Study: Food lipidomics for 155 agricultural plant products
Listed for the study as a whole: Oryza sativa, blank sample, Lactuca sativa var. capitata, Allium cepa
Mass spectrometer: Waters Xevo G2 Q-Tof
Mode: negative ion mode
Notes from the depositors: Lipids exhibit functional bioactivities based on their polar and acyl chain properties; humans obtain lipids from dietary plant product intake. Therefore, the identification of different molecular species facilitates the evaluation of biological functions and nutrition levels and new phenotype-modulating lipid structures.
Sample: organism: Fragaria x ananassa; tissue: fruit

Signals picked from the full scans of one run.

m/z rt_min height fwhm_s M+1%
160.845 2.23 9.3e1 2 -
158.973 2.24 3.9e2 1 -
116.026 2.24 9.2e1 2 -
322.716 2.25 4.3e2 1 -
232.937 2.25 1.7e2 4 -
612.361 2.25 1.5e2 4 -
144.926 2.25 1.6e2 4 -
322.714 2.26 4.0e2 5 -
219.845 2.26 4.0e2 3 -
662.344 2.26 2.9e2 2 -
724.340 2.26 1.5e2 3 -
318.725 2.26 2.3e2 2 -
192.025 2.26 1.2e2 3 -
160.053 2.26 1.0e2 3 -
324.714 2.27 1.9e2 2 -
148.053 2.27 1.2e2 3 -
177.912 2.27 2.9e2 3 -
197.811 2.28 3.1e2 4 -
101.934 2.28 1.7e2 2 -
159.978 2.28 1.0e2 2 -
121.040 2.28 3.8e2 3 -
177.909 2.28 3.0e2 4 -
221.840 2.28 2.9e2 3 -
318.716 2.28 1.7e2 2 -
324.717 2.29 2.1e2 2 -
99.924 2.29 1.4e2 2 -
142.882 2.29 2.5e2 2 -
119.024 2.29 1.8e2 1 -
233.947 2.29 1.4e2 2 -
255.820 2.30 1.9e2 2 -
137.010 2.30 1.1e2 4 -
183.947 2.31 2.6e2 1 -
177.916 2.31 3.5e2 3 -
136.053 2.31 1.5e2 2 -
221.906 2.32 4.5e2 3 -
222.912 2.32 2.0e2 3 -
134.015 2.32 1.1e2 2 -
195.814 2.32 1.9e2 4 -
144.880 2.33 3.6e2 3 -
153.932 2.33 1.4e2 2 -
197.804 2.34 3.2e2 2 -
591.422 2.34 1.5e2 2 -
111.008 2.34 1.1e2 3 -
134.036 2.36 1.6e2 3 -
221.842 2.36 1.8e2 1 -
255.824 2.37 2.1e2 4 -
182.839 2.37 1.9e2 3 -
144.921 2.37 1.8e2 6 -
121.037 2.38 2.8e2 4 -
299.200 2.38 2.2e2 1 -
146.968 2.38 8.5e1 2 -
695.464 2.38 9.5e1 2 -
109.041 2.39 4.6e2 7 -
144.886 2.39 1.8e2 1 -
320.726 2.40 3.8e2 1 -
191.020 2.40 3.0e2 2 -
475.368 2.40 3.9e2 2 -
107.026 2.40 1.1e2 2 -
277.220 2.40 1.1e2 2 -
160.842 2.41 2.0e2 2 -
223.841 2.41 1.1e2 4 -
111.008 2.41 2.4e2 4 -
144.877 2.42 1.2e2 2 -
134.017 2.42 1.9e2 2 -
324.718 2.42 1.4e2 4 -
480.308 2.42 1.0e2 2 -
215.936 2.42 3.6e2 2 -
138.019 2.42 1.2e2 3 -
142.881 2.43 2.7e2 1 -
221.850 2.45 2.8e2 3 -
331.957 2.45 1.8e2 5 -
199.797 2.45 1.5e2 2 -
191.020 2.46 2.2e2 2 -
257.818 2.46 1.4e2 2 -
120.056 2.47 1.3e2 2 -
137.011 2.48 2.2e2 3 -
177.911 2.48 4.1e2 1 -
324.714 2.48 2.1e2 2 -
144.884 2.49 2.8e2 2 -
610.378 2.49 4.8e2 2 -
219.846 2.50 4.7e2 4 -
221.903 2.50 4.5e2 6 -
162.835 2.50 4.0e2 1 -
142.878 2.50 3.6e2 1 -
746.461 2.50 2.0e2 2 -
257.877 2.51 2.4e2 2 -
222.907 2.51 3.1e2 3 -
182.833 2.51 2.8e2 1 -
134.015 2.52 1.4e2 3 -
107.026 2.52 1.9e2 3 -
110.044 2.52 3.1e2 2 -
136.052 2.52 1.6e2 2 -
121.039 2.52 1.1e2 2 -
106.041 2.53 1.6e2 3 -
322.718 2.53 4.6e2 3 -
144.879 2.54 2.5e2 2 -
134.036 2.54 2.5e2 2 -
318.722 2.55 1.5e2 4 -
109.040 2.56 4.4e2 3 -
111.007 2.56 2.9e2 1 -
197.809 2.56 4.0e2 2 -
144.883 2.56 2.1e2 5 -
191.018 2.57 3.6e2 2 -
101.934 2.57 1.9e2 2 -
324.716 2.57 1.8e2 3 -
221.842 2.58 4.0e2 2 -
121.042 2.59 1.6e2 3 -
780.235 2.59 4.7e2 3 -
742.248 2.59 1.8e2 3 -
133.922 2.59 1.4e2 4 -
702.400 2.60 3.3e2 3 -
681.392 2.61 4.3e2 4 -
146.967 2.62 1.2e2 4 -
222.911 2.62 8.8e1 3 -
610.375 2.63 2.1e2 4 -
322.714 2.64 4.0e2 8 -
320.721 2.64 3.2e2 3 -
200.859 2.65 2.5e2 2 -
120.023 2.65 3.4e2 1 -
603.407 2.65 2.5e2 4 -
221.840 2.65 2.4e2 3 -
223.901 2.65 1.8e2 2 -
619.420 2.65 1.6e2 2 -
221.905 2.66 4.1e2 3 -
116.931 2.66 9.9e1 2 -
101.934 2.66 1.3e2 2 -
191.023 2.67 2.4e2 3 -
379.154 2.67 2.1e2 2 -
160.846 2.68 1.0e2 3 -
99.926 2.68 2.2e2 2 -
109.041 2.69 4.8e2 2 -
255.826 2.69 2.9e2 2 -
669.453 2.69 1.9e2 3 -
369.304 2.70 1.4e2 2 -
162.840 2.70 9.8e1 2 -
221.843 2.70 4.0e2 3 -
331.951 2.71 3.9e2 2 -
200.854 2.71 1.2e2 2 -
106.041 2.71 3.4e2 3 -
320.716 2.72 4.6e2 5 -
227.936 2.72 2.0e2 2 -
617.380 2.73 4.4e2 2 -
109.041 2.73 4.8e2 3 -
195.819 2.73 4.0e2 3 -
116.932 2.73 1.8e2 4 -
182.838 2.73 1.5e2 3 -
130.041 2.73 1.4e2 2 -
177.912 2.74 2.5e2 3 -
144.923 2.74 2.2e2 3 -
118.923 2.75 2.1e2 2 -
134.900 2.75 1.6e2 2 -
191.023 2.75 3.0e2 2 -
159.974 2.76 1.7e2 2 -
610.364 2.76 3.5e2 1 -
221.841 2.76 2.2e2 3 -
121.041 2.77 3.3e2 1 -
221.907 2.77 1.6e2 2 -
123.055 2.77 1.1e2 3 -
320.719 2.78 4.5e2 3 -
144.927 2.78 2.4e2 2 -
177.909 2.78 2.0e2 2 -
101.937 2.78 1.7e2 4 -
610.386 2.79 1.4e2 2 -
101.930 2.79 2.0e2 3 -
257.825 2.79 1.5e2 3 -
195.812 2.80 2.3e2 1 -
263.893 2.80 9.8e1 3 -
221.901 2.80 3.2e2 4 -
760.466 2.80 1.7e2 2 -
197.811 2.81 3.5e2 2 -
200.862 2.81 4.9e2 1 -
255.823 2.81 1.6e2 3 -
121.041 2.82 2.8e2 2 -
261.890 2.83 3.2e2 2 -
324.717 2.83 2.3e2 4 -
116.928 2.83 1.5e2 2 -
318.722 2.83 1.8e2 6 -
695.467 2.83 1.3e2 2 -
691.444 2.83 1.0e2 3 -
127.957 2.84 2.0e2 2 -
775.481 2.84 1.6e2 3 -
134.036 2.85 3.3e2 2 -
160.841 2.85 2.1e2 2 -
144.883 2.86 2.0e2 4 -
199.804 2.87 1.8e2 2 -
162.842 2.87 1.7e2 2 -
602.400 2.87 2.4e2 1 -
286.757 2.88 1.1e2 4 -
177.914 2.89 2.4e2 2 -
324.722 2.89 2.2e2 2 -
320.718 2.89 4.6e2 3 -
144.923 2.89 2.7e2 2 -
197.811 2.90 4.4e2 3 -
159.066 2.90 1.4e2 2 -
195.812 2.90 3.7e2 2 -
111.009 2.90 2.9e2 2 -
99.929 2.90 2.0e2 3 -
142.882 2.90 2.9e2 2 -
101.936 2.90 2.2e2 2 -
115.921 2.91 1.2e2 2 -
324.711 2.91 1.7e2 1 -
177.910 2.92 1.8e2 2 -
215.939 2.92 1.4e2 2 -
121.042 2.92 1.8e2 3 -
134.039 2.92 1.7e2 2 -
116.931 2.93 1.5e2 3 -
120.058 2.93 1.0e2 3 -
195.804 2.94 1.3e2 2 -
299.203 2.94 1.5e2 2 -
124.056 2.94 1.3e2 2 -
199.808 2.95 1.4e2 2 -
200.859 2.96 2.1e2 2 -
669.458 2.96 1.6e2 2 -
322.721 2.96 4.7e2 2 -
195.815 2.97 3.4e2 1 -
107.022 2.97 2.4e2 1 -
144.927 2.97 1.6e2 3 -
289.008 2.97 1.0e2 2 -
669.446 2.98 2.0e2 1 -
257.821 2.98 1.7e2 2 -
1072.613 2.98 1.6e2 2 -
182.840 2.98 1.2e2 4 -
197.810 2.98 3.4e2 3 -
159.974 2.98 1.2e2 2 -
331.939 2.99 3.5e2 1 -
158.985 2.99 1.6e2 2 -
255.821 2.99 2.5e2 2 -
148.049 3.00 2.1e2 2 -
261.893 3.00 1.4e2 2 -
115.923 3.00 1.2e2 6 -
281.250 3.01 3.3e2 3 -
227.935 3.01 1.6e2 1 -
142.883 3.01 2.6e2 2 -
299.206 3.01 1.4e2 2 -
129.019 3.01 1.3e2 4 -
322.713 3.01 4.6e2 7 -
221.844 3.01 4.6e2 3 -
197.805 3.01 3.8e2 3 -
219.845 3.01 3.2e2 4 -
195.811 3.01 3.2e2 3 -
617.394 3.01 1.7e2 3 -
144.922 3.02 1.6e2 3 -
318.722 3.02 1.7e2 2 -
222.906 3.03 2.4e2 1 -
199.803 3.03 2.2e2 2 -
760.488 3.04 2.0e2 1 -
286.755 3.04 1.1e2 3 -
221.903 3.05 1.8e2 1 -
144.883 3.06 2.7e2 2 -
99.928 3.06 1.2e2 3 -
861.515 3.06 8.7e1 2 -
107.025 3.07 2.9e2 2 -
195.810 3.08 1.6e2 2 -
221.904 3.08 2.9e2 2 -
134.018 3.08 1.4e2 3 -
759.469 3.09 1.4e2 2 -
219.850 3.10 4.3e2 2 -
191.020 3.10 3.8e2 5 -
324.715 3.10 3.2e2 4 -
858.541 3.10 2.5e2 4 -
199.804 3.10 1.8e2 3 -
135.021 3.10 1.4e2 3 -
102.935 3.10 8.9e1 2 -
859.523 3.11 3.1e2 2 -
144.883 3.11 2.1e2 9 -
318.722 3.11 2.0e2 4 -
148.048 3.11 1.1e2 2 -
177.909 3.11 2.9e2 2 -
159.975 3.11 2.3e2 3 -
137.011 3.11 2.8e2 2 -
169.873 3.11 1.3e2 2 -
101.934 3.12 3.2e2 2 -
182.839 3.12 1.8e2 4 -
144.922 3.13 2.1e2 2 -
200.857 3.13 2.0e2 2 -
817.600 3.13 2.3e2 2 -
219.846 3.13 3.2e2 2 -
134.023 3.14 4.1e2 1 -
197.810 3.14 3.7e2 2 -
221.843 3.14 3.2e2 4 -
320.718 3.14 4.7e2 2 -
133.047 3.14 1.2e2 3 -
602.397 3.15 3.0e2 4 -
101.937 3.15 2.0e2 4 -
255.823 3.16 2.2e2 3 -
816.543 3.16 2.0e2 6 -
622.414 3.16 1.9e2 3 -
146.885 3.16 9.9e1 5 -
602.408 3.16 8.9e1 5 -
633.435 3.17 2.2e2 5 -
430.624 3.20 1.2e2 4 -
286.756 3.20 9.7e1 3 -
320.716 3.22 4.2e2 5 -
219.847 3.22 3.3e2 3 -
182.839 3.22 1.9e2 2 -
840.550 3.22 1.1e2 2 -
834.551 3.22 4.7e2 4 -
324.712 3.22 3.2e2 5 -
116.025 3.22 1.9e2 2 -
215.931 3.23 1.5e2 4 -
839.490 3.24 2.4e2 2 -
144.880 3.24 2.4e2 2 -
322.721 3.24 3.5e2 2 -
134.894 3.24 1.5e2 2 -
766.515 3.24 1.2e2 2 -
159.977 3.25 1.5e2 3 -
834.537 3.25 3.5e2 3 -
804.465 3.25 2.8e2 2 -
221.905 3.25 2.3e2 2 -
115.919 3.25 2.0e2 3 -
951.453 3.25 1.6e2 2 -
608.430 3.26 4.8e2 4 -
200.854 3.26 1.3e2 1 -
130.038 3.26 9.9e1 3 -
215.931 3.27 3.3e2 1 -
121.034 3.27 1.2e2 3 -
144.882 3.27 2.8e2 2 -
101.936 3.27 2.2e2 3 -
124.051 3.27 1.3e2 2 -
195.809 3.28 3.5e2 1 -
979.674 3.28 2.0e2 2 -
106.041 3.28 1.5e2 3 -
134.034 3.28 1.1e2 4 -
915.690 3.28 2.0e2 2 -
915.664 3.29 2.8e2 2 -
107.028 3.29 2.3e2 2 -
142.884 3.29 2.3e2 9 -
1013.640 3.29 2.1e2 2 -
148.055 3.29 1.2e2 3 -
115.920 3.29 8.9e1 1 -
951.659 3.29 4.9e2 2 -
200.858 3.29 2.0e2 2 -
101.930 3.30 1.3e2 1 -
225.799 3.30 3.1e2 2 -
1076.664 3.30 2.8e2 2 -
219.849 3.30 2.7e2 2 -
124.047 3.30 2.4e2 1 -
137.036 3.30 1.2e2 2 -
197.810 3.31 4.8e2 5 -
818.558 3.31 1.9e2 1 -
102.934 3.31 1.5e2 4 -
834.559 3.31 8.7e1 1 -
953.660 3.31 1.9e2 1 -
691.437 3.31 1.6e2 2 -
159.980 3.32 2.7e2 2 -
144.879 3.32 1.8e2 2 -
695.476 3.32 1.7e2 1 -
804.459 3.32 1.4e2 2 -
221.845 3.32 2.7e2 3 -
835.469 3.32 2.4e2 3 -
134.894 3.32 1.8e2 3 -
121.039 3.32 1.6e2 3 -
146.965 3.32 1.2e2 2 -
219.845 3.32 3.9e2 3 -
227.941 3.33 2.1e2 1 -
863.425 3.33 2.0e2 2 -
116.930 3.33 1.3e2 3 -
320.718 3.34 3.6e2 4 -
1072.611 3.34 1.7e2 2 -
836.428 3.34 2.6e2 2 -
177.913 3.35 2.8e2 4 -
695.464 3.35 2.8e2 2 -
227.937 3.35 1.7e2 2 -
134.019 3.35 1.0e2 3 -
834.450 3.35 2.2e2 3 -
130.038 3.35 1.3e2 2 -
191.020 3.35 3.9e2 6 -
138.018 3.35 8.7e1 2 -
322.715 3.36 3.3e2 8 -
836.400 3.36 2.9e2 3 -
419.316 3.36 1.5e2 2 -
106.041 3.36 1.7e2 3 -
160.978 3.36 1.3e2 6 -
99.924 3.36 1.1e2 3 -
320.713 3.37 2.7e2 6 -
787.507 3.37 1.9e2 4 -
638.433 3.38 3.0e2 6 -
177.912 3.39 3.1e2 4 -
636.454 3.39 3.1e2 4 -
913.456 3.39 2.3e2 2 -
111.007 3.39 1.4e2 6 -
635.444 3.41 3.9e2 4 -
817.481 3.41 3.7e2 4 52
121.037 3.43 3.0e2 4 -
115.918 3.43 1.9e2 5 -
200.858 3.44 1.6e2 5 -
669.459 3.45 3.2e2 3 -
107.026 3.45 2.9e2 7 -
806.485 3.46 4.4e2 4 -
781.473 3.46 1.3e2 3 -
197.807 3.47 4.4e2 3 -
101.935 3.47 3.3e2 4 -
844.509 3.47 1.7e2 3 -
182.839 3.47 1.2e2 2 -
836.478 3.48 4.4e2 3 -
693.453 3.48 2.8e2 2 -
142.884 3.49 1.4e2 7 -
120.058 3.49 1.4e2 4 -
199.804 3.49 1.2e2 2 -
111.010 3.49 1.2e2 4 -
